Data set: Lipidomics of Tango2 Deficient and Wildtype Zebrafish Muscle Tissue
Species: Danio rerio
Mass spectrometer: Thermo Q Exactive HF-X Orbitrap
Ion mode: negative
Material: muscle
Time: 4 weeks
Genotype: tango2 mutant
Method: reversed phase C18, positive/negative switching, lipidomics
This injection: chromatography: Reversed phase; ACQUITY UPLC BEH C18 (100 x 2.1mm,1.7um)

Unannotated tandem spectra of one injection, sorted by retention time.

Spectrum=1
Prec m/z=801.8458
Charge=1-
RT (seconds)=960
146.017   2578
255.234   3711
277.836   2700
310.721   2612
801.841   10000

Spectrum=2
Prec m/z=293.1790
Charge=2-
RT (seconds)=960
92.995   246
96.959   5068
193.159   175
217.492   746
252.987   546
272.999   484
293.180   10000

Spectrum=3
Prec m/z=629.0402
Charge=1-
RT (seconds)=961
60.950   366
178.229   134
509.383   141
555.524   144
629.040   10000

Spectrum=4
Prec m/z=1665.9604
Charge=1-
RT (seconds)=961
117.659   1890
119.273   2004
219.000   10000
787.852   2347

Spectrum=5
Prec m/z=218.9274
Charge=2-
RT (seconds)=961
60.947   2004
61.987   1162
129.866   1435
132.990   1102
158.893   1109
159.893   1256
160.842   10000
170.987   2270
171.004   949
174.990   7264
175.038   1323
178.992   3342
186.888   978
190.993   1163
198.981   4044
199.000   3943
201.835   1861
202.886   1176

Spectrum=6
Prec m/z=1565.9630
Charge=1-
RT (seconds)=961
109.419   648
120.239   582
143.942   813
177.459   656
215.268   10000
492.886   655
503.065   640

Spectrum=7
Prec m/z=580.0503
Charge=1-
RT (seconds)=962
60.941   137
60.944   126
177.782   66
367.035   907
491.045   143
559.034   135
560.042   155
580.050   10000

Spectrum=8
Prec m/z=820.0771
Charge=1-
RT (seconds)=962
219.102   8018
251.176   1493
286.107   1754
348.333   1992
387.912   1482
468.174   1729
629.064   1652
636.631   1990
820.076   10000

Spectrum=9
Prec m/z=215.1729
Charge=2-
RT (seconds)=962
60.587   476
61.278   321
66.540   333
122.894   448
125.873   10000
126.881   684
128.996   924
153.128   471
157.863   2854
159.042   913
166.992   2180
170.871   426
171.102   419
182.859   3044
194.987   3789
195.006   556
219.093   671
219.118   592

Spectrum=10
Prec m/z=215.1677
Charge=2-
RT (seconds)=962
60.588   475
116.995   482
125.872   10000
126.880   531
128.995   1099
153.129   770
157.863   2739
159.043   833
164.996   566
166.992   2776
170.871   539
171.102   487
182.860   4607
186.999   422
194.988   3838
195.007   1025
215.167   751
219.100   1754

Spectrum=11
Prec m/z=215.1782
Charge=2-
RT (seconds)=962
54.240   396
83.834   383
116.995   663
125.872   10000
126.881   922
128.996   1179
141.208   428
153.127   697
157.863   3157
159.042   542
166.992   2360
170.871   653
182.859   5073
186.898   426
194.988   4668
195.006   684
197.119   590
219.089   1772

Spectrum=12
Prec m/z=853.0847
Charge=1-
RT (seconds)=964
174.856   1153
215.773   10000
464.866   1230
466.152   986
733.809   1076
853.087   7915

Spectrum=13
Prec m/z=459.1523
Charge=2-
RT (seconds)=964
215.731   327
215.765   1051
245.091   10000
459.151   2314

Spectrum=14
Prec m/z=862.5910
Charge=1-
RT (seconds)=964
200.808   1719
213.014   3182
218.158   10000
220.964   1701
407.141   2164
487.908   1760
638.726   1709

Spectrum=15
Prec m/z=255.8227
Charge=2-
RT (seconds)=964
219.845   10000

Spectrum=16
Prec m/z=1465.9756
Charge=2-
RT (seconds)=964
120.535   4851
127.073   4893
240.090   5352
249.434   5649
269.579   5425
301.649   7002
414.036   5171
709.097   10000

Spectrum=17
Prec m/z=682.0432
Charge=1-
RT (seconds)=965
143.011   1768
213.014   3376
218.964   508
218.988   852
229.009   559
453.034   10000
496.858   324
587.777   431
650.056   909
682.045   4697

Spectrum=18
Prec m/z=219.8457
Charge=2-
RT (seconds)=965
129.867   148
143.898   50
158.886   57
159.893   78
160.842   1333
166.866   53
184.876   115
201.834   243
201.879   107
202.887   127
219.845   10000

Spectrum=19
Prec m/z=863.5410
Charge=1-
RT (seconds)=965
213.015   2472
215.973   10000
301.702   1492
435.026   1022

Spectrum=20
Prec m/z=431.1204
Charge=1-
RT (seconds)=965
57.009   325
73.019   303
105.081   323
113.059   332
143.050   637
171.056   721
173.058   4102
199.037   6807
214.048   423
218.116   1923
231.010   774
231.075   10000
322.345   330
350.996   424
370.990   515
390.996   1240
411.001   1124
431.115   2069

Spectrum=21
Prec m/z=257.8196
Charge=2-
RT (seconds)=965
219.846   4258
221.842   10000

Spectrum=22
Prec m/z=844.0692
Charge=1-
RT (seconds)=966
86.002   6297
97.000   8405
268.083   10000
406.501   7762
691.985   8269

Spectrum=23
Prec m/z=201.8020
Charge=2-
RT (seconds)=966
159.893   1482
164.836   10000
166.833   3083
201.802   8164

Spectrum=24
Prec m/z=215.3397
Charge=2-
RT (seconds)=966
60.587   571
122.894   598
125.872   10000
126.880   710
128.995   656
153.127   381
157.862   2722
159.043   556
166.992   1732
170.871   424
182.860   2703
194.988   2727
195.006   645
197.119   475
219.076   476
219.101   935

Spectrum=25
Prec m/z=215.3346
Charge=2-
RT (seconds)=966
60.585   419
115.920   342
116.995   370
125.872   10000
126.880   630
128.995   797
153.128   568
157.863   2827
159.042   793
166.992   1976
170.871   537
182.860   2610
186.898   396
194.987   2332
195.006   597
197.118   353
219.076   969

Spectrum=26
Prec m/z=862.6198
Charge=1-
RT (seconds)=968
87.985   4408
175.898   4515
213.014   10000
227.022   4097
326.906   5061
378.139   5198
392.178   4973
435.027   4140
450.520   4335
546.570   4515

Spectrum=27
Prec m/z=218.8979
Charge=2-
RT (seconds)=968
60.940   1704
60.943   1365
61.987   1762
130.992   1106
132.990   1734
142.897   1394
154.992   1923
158.893   1457
160.842   10000
170.987   3821
174.990   8644
175.038   2974
178.993   4709
190.993   2594
198.981   6071
199.000   7037
201.835   2726
201.881   1293

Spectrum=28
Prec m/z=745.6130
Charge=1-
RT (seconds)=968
56.970   7266
64.950   5923
112.078   5845
136.963   6182
188.944   5947
225.807   6899
259.112   7202
301.705   10000
499.199   7339
596.391   8438

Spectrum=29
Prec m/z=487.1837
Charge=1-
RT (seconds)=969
73.040   6274
85.040   469
173.058   608
242.825   306
259.107   10000
301.117   367
302.990   338
313.114   334
426.979   337
466.999   363
487.183   8369

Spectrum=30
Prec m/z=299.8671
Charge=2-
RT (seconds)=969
60.948   459
68.995   911
112.985   1982
134.893   414
187.941   547
217.373   764
217.409   472
219.845   2384
221.842   4314
242.919   372
246.870   1030
248.866   1729
260.885   1548
261.893   4961
262.882   3293
263.890   10000
299.867   456
301.710   473

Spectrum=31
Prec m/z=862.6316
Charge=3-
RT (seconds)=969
702.019   10000
2132.437   5488

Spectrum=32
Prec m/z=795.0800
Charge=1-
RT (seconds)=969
60.940   3677
60.943   4973
115.967   2200
125.867   2423
260.074   2415
523.666   2642
626.398   2449
701.907   5176
795.076   10000

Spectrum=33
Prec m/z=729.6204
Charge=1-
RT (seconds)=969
60.938   10000
62.965   4250
118.922   3206
190.158   3113
416.489   3855
648.438   4521
701.911   7261

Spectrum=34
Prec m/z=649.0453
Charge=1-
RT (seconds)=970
57.046   150
109.970   112
130.046   111
213.016   187
219.084   426
347.013   229
367.018   210
387.027   287
435.024   1998
521.019   154
580.051   227
629.039   311
649.046   10000

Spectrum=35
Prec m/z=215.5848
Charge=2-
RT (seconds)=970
60.763   409
122.893   431
125.872   10000
126.880   740
128.995   579
153.128   511
157.862   2830
159.042   392
166.992   912
182.859   1250
194.987   1487
195.006   326
197.119   340

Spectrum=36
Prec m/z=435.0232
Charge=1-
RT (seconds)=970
199.146   53
262.233   54
307.000   70
327.005   181
347.011   208
367.018   75
374.986   93
395.001   137
415.020   224
435.023   10000

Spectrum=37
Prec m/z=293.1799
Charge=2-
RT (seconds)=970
60.592   202
92.995   159
96.959   5220
218.919   528
233.003   209
244.983   238
252.990   449
272.997   578
293.180   10000

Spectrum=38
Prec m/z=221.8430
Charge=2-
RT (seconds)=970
60.591   98
99.925   150
118.899   185
121.029   269
145.898   100
147.902   131
154.992   138
161.893   151
162.839   2173
176.837   501
176.905   136
177.913   90
184.878   92
203.831   267
203.876   111
204.883   110
218.913   295
221.842   10000

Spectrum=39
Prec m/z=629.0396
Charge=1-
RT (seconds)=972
62.035   115
72.944   145
80.045   125
92.982   130
149.037   130
501.018   160
609.034   218
629.039   10000

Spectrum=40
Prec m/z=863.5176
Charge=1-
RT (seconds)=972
179.992   1648
213.015   8320
219.006   10000
242.041   1836
243.766   1966
597.535   2214
649.221   1872
681.651   1845
711.035   2445
843.909   1949

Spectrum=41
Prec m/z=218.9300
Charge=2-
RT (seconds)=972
60.946   1098
60.949   998
129.867   1504
132.990   1235
142.898   1004
152.996   1020
154.993   1529
158.893   1158
159.894   1146
160.842   10000
170.988   2163
174.990   7428
175.038   1537
178.993   3159
190.993   2293
198.982   3096
199.000   5099
201.835   1929

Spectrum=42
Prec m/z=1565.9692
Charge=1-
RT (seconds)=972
110.422   2844
710.698   10000
1110.637   3193

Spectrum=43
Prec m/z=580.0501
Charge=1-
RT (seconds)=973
60.940   65
60.944   125
62.071   59
72.073   64
118.029   61
123.162   65
277.841   60
347.027   88
367.035   892
491.048   140
523.336   63
559.037   198
560.040   224
580.050   10000

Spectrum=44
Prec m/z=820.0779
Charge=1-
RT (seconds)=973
70.879   1085
173.832   1576
198.880   1798
219.104   5874
357.988   1224
530.162   1230
820.080   10000

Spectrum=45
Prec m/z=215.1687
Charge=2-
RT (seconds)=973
60.942   464
60.945   445
116.995   357
122.894   325
125.872   10000
126.881   710
127.869   319
128.996   820
153.128   464
157.862   2515
159.042   793
166.992   1815
170.870   452
175.000   372
182.860   2229
194.988   2993
195.007   842
215.166   595

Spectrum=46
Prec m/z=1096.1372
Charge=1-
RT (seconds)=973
138.029   3445
288.995   3359
293.320   3442
477.328   3464
553.444   3313
712.450   10000
712.573   3633
732.164   3284
1012.846   3804
1096.134   9346

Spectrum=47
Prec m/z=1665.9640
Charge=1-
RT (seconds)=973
136.856   2642
202.844   2615
301.712   5308
443.882   2605
485.291   2480
712.522   10000
712.649   3010
731.341   2805
1189.963   2917

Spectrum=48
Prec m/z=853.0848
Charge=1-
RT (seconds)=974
75.081   1205
77.077   1256
92.919   1295
213.015   1798
219.091   3726
219.117   2734
408.855   1342
471.656   1610
853.091   10000

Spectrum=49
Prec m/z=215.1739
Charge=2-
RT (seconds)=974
55.421   344
60.782   857
99.925   337
116.995   367
122.893   491
125.872   10000
126.881   696
127.870   365
128.994   677
153.127   371
157.862   3003
159.042   641
166.992   1783
175.001   328
182.860   2961
194.987   3726
195.007   1122
197.118   439

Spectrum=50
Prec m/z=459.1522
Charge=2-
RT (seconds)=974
60.941   433
245.091   10000
438.986   302
459.151   3423

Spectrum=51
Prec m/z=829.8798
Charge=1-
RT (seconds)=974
116.067   2996
126.118   3047
128.032   2791
329.069   2642
465.418   3296
610.946   3362
627.203   3411
829.872   10000

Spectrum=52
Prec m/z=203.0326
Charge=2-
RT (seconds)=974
99.925   350
123.877   357
159.042   10000
160.892   5957
161.893   1498
165.836   444
166.833   1519
182.987   358
203.032   3491

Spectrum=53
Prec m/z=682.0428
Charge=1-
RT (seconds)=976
60.938   837
92.995   411
97.971   320
143.010   1923
153.827   346
213.014   3181
239.012   479
301.703   1017
383.035   357
453.034   10000
619.717   306
650.053   791
682.043   4661

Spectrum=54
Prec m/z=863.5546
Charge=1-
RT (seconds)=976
72.941   900
99.950   947
213.015   2305
215.967   10000
435.019   1242
806.037   918
854.398   987

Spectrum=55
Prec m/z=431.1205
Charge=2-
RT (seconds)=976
57.008   584
59.682   378
71.421   360
125.096   514
143.049   621
160.842   404
173.058   4590
187.097   375
199.037   6987
211.069   409
218.970   1196
218.996   489
231.012   575
231.075   10000
350.986   616
371.000   417
390.994   1307
411.003   2079

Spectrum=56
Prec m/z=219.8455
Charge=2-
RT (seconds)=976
129.866   247
143.898   102
158.886   67
159.894   220
160.842   1803
160.892   78
184.876   128
187.890   67
201.834   268
201.879   105
202.886   102
218.155   247
219.846   10000

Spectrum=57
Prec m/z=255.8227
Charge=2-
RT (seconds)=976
219.845   10000

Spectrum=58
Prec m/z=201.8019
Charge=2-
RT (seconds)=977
159.893   3027
164.836   10000
166.833   3049
201.802   8267

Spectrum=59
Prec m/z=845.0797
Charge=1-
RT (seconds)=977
61.987   3120
105.114   2688
149.841   2568
472.016   3379
545.603   3088
599.199   3286
845.078   10000

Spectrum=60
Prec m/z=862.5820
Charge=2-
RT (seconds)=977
60.943   8527
79.175   4469
83.244   5191
84.441   4752
88.914   5089
97.596   4543
104.435   4883
123.774   4830
171.191   5018
213.014   7507
251.433   5644
286.519   5421
294.186   5273
404.746   5528
702.441   10000

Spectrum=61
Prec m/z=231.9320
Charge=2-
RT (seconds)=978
84.938   2235
99.925   9058
100.933   3633
115.920   5610
116.928   5073
127.870   3145
129.936   2732
142.944   2969
143.952   4639
144.923   2335
147.946   1281
157.931   1241
175.941   10000
186.934   5186
187.942   5942
215.314   1816
215.340   1544
218.924   1174

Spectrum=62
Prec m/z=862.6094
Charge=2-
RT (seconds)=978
60.253   3886
60.942   10000
75.387   4383
99.133   4195
105.503   4225
123.367   3823
213.015   9416
243.235   3811
271.529   6022
283.825   4014
301.709   8534
421.868   4458
702.101   6400

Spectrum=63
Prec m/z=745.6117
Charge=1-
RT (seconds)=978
218.124   10000
243.908   1865
321.861   2430
378.963   1783
477.164   1815
594.673   2067
702.684   1923

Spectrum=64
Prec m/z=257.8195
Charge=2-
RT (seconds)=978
218.107   327
219.845   4348
221.842   10000

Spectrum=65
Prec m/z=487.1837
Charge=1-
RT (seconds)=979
60.946   781
60.949   448
73.040   8057
85.040   765
90.009   346
136.980   363
162.841   361
173.058   746
259.107   10000
386.990   457
388.947   412
446.999   409
466.997   817
487.184   6416

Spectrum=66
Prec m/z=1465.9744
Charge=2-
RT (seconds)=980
136.890   2849
141.474   2998
219.077   8755
219.105   10000
293.357   3176
483.949   3093
518.279   3381
523.088   3057
600.478   3376
600.719   3235

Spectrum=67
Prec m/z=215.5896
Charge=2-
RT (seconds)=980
60.941   609
125.873   10000
126.880   861
128.995   396
153.128   307
157.863   2612
159.042   356
166.993   826
182.860   714
194.987   1191
195.006   436

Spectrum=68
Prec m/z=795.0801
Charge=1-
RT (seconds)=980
218.990   7476
219.016   4333
340.967   2397
795.076   10000

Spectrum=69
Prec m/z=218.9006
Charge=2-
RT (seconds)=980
60.587   1225
60.590   1200
61.987   1575
127.869   1214
129.866   1351
132.990   1606
142.898   2229
154.991   1173
158.892   2699
160.841   10000
170.987   3657
174.990   9669
175.038   2316
178.992   5369
190.992   2388
198.982   4894
198.999   4377
201.835   1684

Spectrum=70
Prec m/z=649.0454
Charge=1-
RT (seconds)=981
91.060   101
91.946   117
93.015   112
213.014   213
219.083   397
250.115   106
347.014   265
367.021   119
387.025   210
428.161   119
435.023   2032
469.267   138
486.226   151
512.958   119
521.014   117
580.052   264
629.036   315
649.046   10000

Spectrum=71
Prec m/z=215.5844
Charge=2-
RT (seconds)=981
116.995   318
125.872   10000
126.881   679
128.995   616
157.863   2578
159.043   305
166.991   854
170.871   303
182.860   685
194.988   1642
195.006   431
219.079   503

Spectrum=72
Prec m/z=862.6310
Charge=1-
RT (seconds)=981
213.015   2256
215.944   10000
634.105   1057

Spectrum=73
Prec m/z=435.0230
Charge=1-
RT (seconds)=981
139.852   52
307.000   66
327.005   205
347.012   278
367.021   89
395.005   102
408.182   53
409.127   56
415.021   251
435.023   10000

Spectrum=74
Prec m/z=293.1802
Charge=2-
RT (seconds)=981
60.644   180
92.995   170
96.959   5000
193.159   180
217.474   196
217.500   435
233.003   211
244.985   216
252.990   453
272.997   659
293.180   10000
